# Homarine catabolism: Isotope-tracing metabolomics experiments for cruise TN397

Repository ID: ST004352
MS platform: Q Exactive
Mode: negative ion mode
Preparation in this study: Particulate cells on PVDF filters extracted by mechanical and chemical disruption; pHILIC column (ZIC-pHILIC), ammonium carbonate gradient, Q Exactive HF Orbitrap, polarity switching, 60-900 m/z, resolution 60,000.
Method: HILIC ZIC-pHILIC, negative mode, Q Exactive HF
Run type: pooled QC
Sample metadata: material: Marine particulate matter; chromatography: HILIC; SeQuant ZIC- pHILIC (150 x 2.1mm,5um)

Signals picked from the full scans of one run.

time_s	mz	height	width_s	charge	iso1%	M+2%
521	284.268	5.4e4	14	-	-	-
522	116.071	2.0e5	29	-	-	-
522	214.080	1.0e5	41	-	-	-
522	165.019	6.5e4	19	-	-	-
523	256.236	5.3e4	14	-	-	-
523	226.896	4.7e4	38	-	-	-
524	112.039	6.0e4	22	-	-	-
524	125.071	4.5e4	16	-	-	-
525	61.037	7.8e4	12	-	-	-
525	96.019	6.4e4	32	-	-	-
525	79.956	5.6e4	7	-	-	-
525	146.046	4.1e4	21	-	-	-
526	96.984	1.2e5	80	-	-	-
526	129.055	5.6e4	30	-	-	-
527	122.071	5.9e4	19	-	-	-
527	108.032	4.7e4	10	-	-	-
527	180.052	1.6e5	13	-	-	-
527	242.078	8.2e4	15	-	-	-
527	178.036	6.0e4	14	-	-	-
527	93.020	4.8e4	15	-	-	-
528	198.078	2.2e5	7	-	-	-
528	119.024	1.8e5	17	-	-	-
528	133.040	1.6e5	5	-	-	-
528	161.046	1.3e5	6	-	-	-
528	183.067	1.0e5	10	-	-	-
528	201.078	9.7e4	21	-	-	-
528	156.056	9.1e4	9	-	-	-
528	178.062	8.4e4	20	-	-	-
528	204.089	8.3e4	23	-	-	-
528	61.027	8.0e4	5	-	-	-
528	143.035	7.3e4	16	-	-	-
528	193.073	7.1e4	45	-	-	-
528	158.072	7.0e4	31	-	-	-
528	188.057	6.9e4	36	-	-	-
528	169.051	6.7e4	33	-	-	-
528	149.054	6.5e4	6	-	-	-
528	205.073	6.3e4	28	-	-	-
528	203.093	6.2e4	19	-	-	-
528	96.911	6.2e4	6	-	-	-
528	121.059	6.2e4	7	-	-	-
